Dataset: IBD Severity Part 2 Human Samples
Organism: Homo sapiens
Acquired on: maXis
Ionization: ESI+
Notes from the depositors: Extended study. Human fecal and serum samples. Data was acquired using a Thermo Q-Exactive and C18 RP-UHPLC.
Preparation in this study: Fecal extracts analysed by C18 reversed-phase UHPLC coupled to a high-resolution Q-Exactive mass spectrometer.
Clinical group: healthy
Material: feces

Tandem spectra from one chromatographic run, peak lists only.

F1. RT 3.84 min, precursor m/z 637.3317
Product m/z,intensity
344.172,1.000
343.164,0.273
345.178,0.249
512.239,0.139
469.259,0.117
470.261,0.101
513.244,0.052
346.173,0.040

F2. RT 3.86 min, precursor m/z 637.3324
Product m/z,intensity
344.173,1.000
637.324,0.554
343.165,0.451
345.174,0.242
512.242,0.201
510.220,0.160
469.255,0.153
633.844,0.141
634.352,0.122
470.256,0.089

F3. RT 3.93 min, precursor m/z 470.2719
Product m/z,intensity
345.180,1.000
470.266,0.421
346.186,0.244
110.070,0.105
156.076,0.082
344.169,0.069
128.070,0.050
347.190,0.046
285.165,0.046
126.092,0.044

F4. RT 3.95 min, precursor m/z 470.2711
Product m/z,intensity
345.182,1.000
470.264,0.502
346.184,0.301
166.085,0.113
285.159,0.077
344.169,0.076
83.084,0.065
180.100,0.048
272.148,0.047
126.090,0.043

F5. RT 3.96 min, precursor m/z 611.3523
Product m/z,intensity
468.249,1.000
593.334,0.568
344.172,0.409
469.254,0.375
594.335,0.225
466.232,0.174
343.164,0.157
345.177,0.095
467.241,0.089
301.152,0.086

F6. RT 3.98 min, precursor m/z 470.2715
Product m/z,intensity
345.182,1.000
470.267,0.340
346.183,0.227
86.096,0.168
126.091,0.109
199.178,0.105
344.171,0.094
227.175,0.089
166.087,0.078
347.183,0.077

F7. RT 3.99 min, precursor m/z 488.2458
Product m/z,intensity
345.145,1.000
166.047,0.209
346.148,0.171
285.121,0.104
273.123,0.101
126.092,0.095
128.068,0.080
289.121,0.076
124.074,0.068
485.133,0.065

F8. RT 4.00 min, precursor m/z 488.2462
Product m/z,intensity
345.144,1.000
346.151,0.257
327.130,0.135
180.102,0.127
84.082,0.090
255.111,0.090
126.088,0.086
343.143,0.080
401.102,0.076
317.146,0.076

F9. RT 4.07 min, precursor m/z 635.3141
Product m/z,intensity
510.221,1.000
635.310,0.318
511.225,0.315
343.126,0.159
345.145,0.079
344.112,0.074
171.111,0.072
226.119,0.057
511.084,0.048
386.650,0.047

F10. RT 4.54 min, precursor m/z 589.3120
Product m/z,intensity
466.232,1.000
465.226,0.841
467.240,0.386
464.220,0.301
450.202,0.195
343.127,0.092
406.212,0.090
343.160,0.078
451.210,0.076
180.105,0.068

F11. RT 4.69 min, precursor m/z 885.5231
Product m/z,intensity
883.495,1.000
881.496,0.292
760.435,0.234
470.350,0.200
335.211,0.197
784.865,0.175

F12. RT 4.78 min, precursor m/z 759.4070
Product m/z,intensity
395.232,1.000
280.134,0.768
303.170,0.696
270.151,0.498
396.239,0.389
595.345,0.370
596.354,0.206
335.214,0.166
281.136,0.135
405.221,0.128

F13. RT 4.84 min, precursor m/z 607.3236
Product m/z,intensity
301.155,1.000
180.103,0.170
302.158,0.154
299.139,0.139
168.102,0.135
287.137,0.094
305.152,0.061
303.168,0.056
306.152,0.049
99.985,0.045

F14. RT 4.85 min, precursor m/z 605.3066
Product m/z,intensity
301.154,1.000
305.145,0.124
302.155,0.107
299.139,0.106
180.102,0.089
287.137,0.057
303.162,0.044

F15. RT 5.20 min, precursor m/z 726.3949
Product m/z,intensity
726.386,1.000
601.298,0.312
666.371,0.166
599.285,0.143
476.218,0.131
541.277,0.123
343.164,0.113
595.349,0.105
583.293,0.085
708.361,0.080

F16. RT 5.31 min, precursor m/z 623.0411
Product m/z,intensity
623.032,1.000
540.006,0.936
558.017,0.290
477.989,0.281
475.994,0.173
393.972,0.146
455.986,0.130
541.009,0.105
413.976,0.101
415.973,0.087

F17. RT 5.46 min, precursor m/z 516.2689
Product m/z,intensity
465.252,1.000
429.233,0.321
447.241,0.292
466.253,0.185
448.242,0.077
430.235,0.075
467.257,0.074
449.258,0.049

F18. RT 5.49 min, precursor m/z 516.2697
Product m/z,intensity
465.252,1.000
447.242,0.408
429.239,0.328
466.252,0.267
448.245,0.152
467.257,0.145
449.258,0.077
463.247,0.056
427.209,0.055
341.934,0.052

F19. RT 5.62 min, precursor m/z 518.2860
Product m/z,intensity
449.258,1.000
431.248,0.917
413.235,0.553
467.269,0.479
450.265,0.249
395.227,0.199
432.248,0.197
414.242,0.157
495.263,0.138
496.261,0.074

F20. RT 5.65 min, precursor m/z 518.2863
Product m/z,intensity
465.252,1.000
447.243,0.682
429.231,0.386
466.255,0.305
448.242,0.236
431.249,0.192
449.254,0.156
411.224,0.138
413.251,0.106
467.263,0.098

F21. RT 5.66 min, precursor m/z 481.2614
Product m/z,intensity
435.249,1.000
436.252,0.406
417.239,0.137
437.252,0.109
429.231,0.084
429.735,0.078
421.223,0.063
109.103,0.049
451.230,0.049
447.258,0.047

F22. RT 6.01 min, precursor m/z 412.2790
Product m/z,intensity
357.279,1.000
355.264,0.198
358.286,0.162
247.171,0.122
135.118,0.096
175.146,0.094
321.262,0.091
337.249,0.088
275.198,0.086
221.151,0.084

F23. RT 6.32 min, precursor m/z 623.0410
Product m/z,intensity
623.034,1.000
540.005,0.815
477.989,0.309
558.017,0.255
455.986,0.174
415.971,0.150
393.970,0.145
475.993,0.109
331.954,0.107
541.014,0.096

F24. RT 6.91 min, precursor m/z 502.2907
Product m/z,intensity
451.272,1.000
433.263,0.718
415.252,0.587
397.241,0.260
452.275,0.253
434.265,0.215
416.256,0.095
398.243,0.064
417.256,0.047

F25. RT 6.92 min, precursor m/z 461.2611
Product m/z,intensity
451.271,1.000
433.262,0.667
415.255,0.560
397.238,0.325
434.269,0.283
452.273,0.191
416.253,0.179
398.247,0.168
435.268,0.053

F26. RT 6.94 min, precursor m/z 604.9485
Product m/z,intensity
359.295,1.000
360.298,0.314
433.262,0.168
415.252,0.162
341.285,0.149
123.116,0.127
357.273,0.095
177.163,0.090
451.277,0.090
249.184,0.086

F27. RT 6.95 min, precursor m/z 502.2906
Product m/z,intensity
451.272,1.000
433.262,0.887
415.252,0.651
452.277,0.364
397.242,0.309
434.266,0.260
416.254,0.181
398.244,0.109
417.263,0.041

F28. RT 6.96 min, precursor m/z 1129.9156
Product m/z,intensity
359.293,1.000
360.296,0.185
341.283,0.147
753.597,0.126
735.590,0.069
361.299,0.068
754.597,0.062

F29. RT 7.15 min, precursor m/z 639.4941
Product m/z,intensity
357.229,1.000
339.220,0.718
375.238,0.404
639.489,0.235
340.224,0.201
358.230,0.176
321.206,0.142
345.240,0.092
322.218,0.087
341.218,0.086

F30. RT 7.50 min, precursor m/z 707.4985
Product m/z,intensity
707.493,1.000
597.509,0.060
158.957,0.052

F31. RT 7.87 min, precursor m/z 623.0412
Product m/z,intensity
540.005,1.000
477.989,0.386
558.020,0.267
393.972,0.192
415.975,0.173
475.992,0.161
455.993,0.160
413.975,0.106
541.013,0.105
331.954,0.094

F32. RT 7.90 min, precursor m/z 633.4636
Product m/z,intensity
633.455,1.000
633.384,0.054

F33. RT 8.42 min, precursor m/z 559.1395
Product m/z,intensity
287.011,1.000
357.067,0.970
285.015,0.941
90.976,0.912
358.075,0.838

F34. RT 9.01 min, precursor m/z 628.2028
Product m/z,intensity
355.069,1.000
223.062,0.509
356.073,0.458
299.061,0.313
225.042,0.232
285.011,0.211
359.028,0.172
281.049,0.127
357.075,0.117
286.014,0.111

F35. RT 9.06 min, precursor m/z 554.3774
Product m/z,intensity
554.370,1.000
551.629,0.180
355.069,0.067
550.631,0.055
552.647,0.050

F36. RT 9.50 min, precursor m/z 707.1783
Product m/z,intensity
707.172,1.000
357.064,0.034
355.073,0.025
107.965,0.024
223.064,0.021
446.711,0.019
346.782,0.018
357.019,0.016
361.025,0.016
287.007,0.016

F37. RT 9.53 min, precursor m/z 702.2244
Product m/z,intensity
355.071,1.000
299.062,0.846
359.031,0.784
356.072,0.562
429.087,0.500
223.064,0.454
371.102,0.452
225.043,0.239
430.080,0.232
357.073,0.201

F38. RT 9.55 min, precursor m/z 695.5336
Product m/z,intensity
693.509,1.000
190.900,0.682
464.173,0.673
553.553,0.527

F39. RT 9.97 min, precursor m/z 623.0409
Product m/z,intensity
623.033,1.000
540.005,0.861
558.018,0.284
477.989,0.221
475.998,0.184
393.969,0.176
413.979,0.135
455.987,0.134
541.006,0.117
415.979,0.095

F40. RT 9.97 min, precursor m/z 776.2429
Product m/z,intensity
355.070,1.000
359.024,0.338
223.064,0.292
299.063,0.289
371.101,0.270
372.104,0.214
356.067,0.178
429.090,0.171
431.082,0.155
281.050,0.136

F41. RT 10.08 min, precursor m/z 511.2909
Product m/z,intensity
142.938,1.000
190.902,0.190
123.040,0.107
80.947,0.094
184.890,0.081
209.081,0.064
195.098,0.060
237.113,0.058
109.098,0.054
235.131,0.049

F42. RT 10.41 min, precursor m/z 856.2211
Product m/z,intensity
856.210,1.000
357.066,0.478
355.068,0.309
371.100,0.286
372.102,0.205
356.071,0.184
373.106,0.157
223.061,0.155
447.115,0.152
299.065,0.148

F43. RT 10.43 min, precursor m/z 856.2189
Product m/z,intensity
856.208,1.000
357.069,0.448
355.070,0.434
371.100,0.324
373.100,0.266
356.073,0.255
372.105,0.221
431.083,0.203
447.123,0.203
432.085,0.138

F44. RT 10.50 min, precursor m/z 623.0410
Product m/z,intensity
540.008,1.000
623.033,0.949
477.992,0.409
558.019,0.222
455.986,0.202
393.971,0.133
475.992,0.120
415.974,0.102
457.985,0.092
331.954,0.079

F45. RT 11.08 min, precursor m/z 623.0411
Product m/z,intensity
540.003,1.000
623.034,0.943
477.983,0.430
558.008,0.234
393.973,0.227
541.010,0.218
413.975,0.206
415.979,0.183
455.991,0.174
475.994,0.161

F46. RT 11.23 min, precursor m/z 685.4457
Product m/z,intensity
685.436,1.000

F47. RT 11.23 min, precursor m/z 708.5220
Product m/z,intensity
663.450,1.000
551.330,0.783
607.392,0.715
664.456,0.508
608.395,0.376
495.264,0.305
552.343,0.183
665.463,0.115
609.403,0.103
226.947,0.065

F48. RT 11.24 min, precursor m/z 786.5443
Product m/z,intensity
124.086,1.000
122.097,0.448
607.395,0.353
551.332,0.247
663.458,0.213
664.454,0.143
608.392,0.103
552.332,0.101
783.543,0.083
783.182,0.073

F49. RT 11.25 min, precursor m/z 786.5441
Product m/z,intensity
124.086,1.000
122.095,0.515
663.454,0.353
607.388,0.314
664.450,0.242
551.328,0.138
608.383,0.077
553.330,0.068
495.271,0.061
123.102,0.059

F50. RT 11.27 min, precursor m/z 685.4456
Product m/z,intensity
685.436,1.000

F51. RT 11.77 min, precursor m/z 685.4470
Product m/z,intensity
226.951,1.000
683.623,0.527
90.976,0.404
132.989,0.367
158.968,0.309
385.265,0.303

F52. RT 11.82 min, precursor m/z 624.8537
Product m/z,intensity
622.027,1.000
623.030,0.172
226.953,0.121
216.924,0.059

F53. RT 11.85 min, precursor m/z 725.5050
Product m/z,intensity
685.435,1.000
686.437,0.388
226.953,0.141
216.918,0.090
451.182,0.058
284.958,0.055
420.878,0.052
231.102,0.049

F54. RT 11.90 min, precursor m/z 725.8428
Product m/z,intensity
685.433,1.000
686.439,0.374
226.951,0.124
725.836,0.101
687.431,0.074
200.951,0.068
510.979,0.056
123.043,0.055
421.280,0.055
268.966,0.054

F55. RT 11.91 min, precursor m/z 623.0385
Product m/z,intensity
540.009,1.000
623.040,0.729
226.953,0.631
90.976,0.431
477.984,0.411
216.927,0.366
475.997,0.170
455.975,0.168
181.089,0.163
190.974,0.159

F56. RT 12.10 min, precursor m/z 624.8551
Product m/z,intensity
622.029,1.000
623.032,0.211
540.005,0.117
226.950,0.067
158.964,0.050
477.986,0.042

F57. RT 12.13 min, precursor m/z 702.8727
Product m/z,intensity
226.951,1.000
362.925,0.246
158.963,0.121
430.913,0.115
294.939,0.058

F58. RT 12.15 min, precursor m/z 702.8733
Product m/z,intensity
226.951,1.000
362.925,0.175
158.963,0.131
430.913,0.106
294.939,0.049

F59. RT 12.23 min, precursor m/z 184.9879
Product m/z,intensity
116.971,1.000
118.967,0.438
126.966,0.419
84.959,0.268
98.961,0.262
71.928,0.189
57.935,0.181
117.978,0.149
113.963,0.149
150.959,0.146
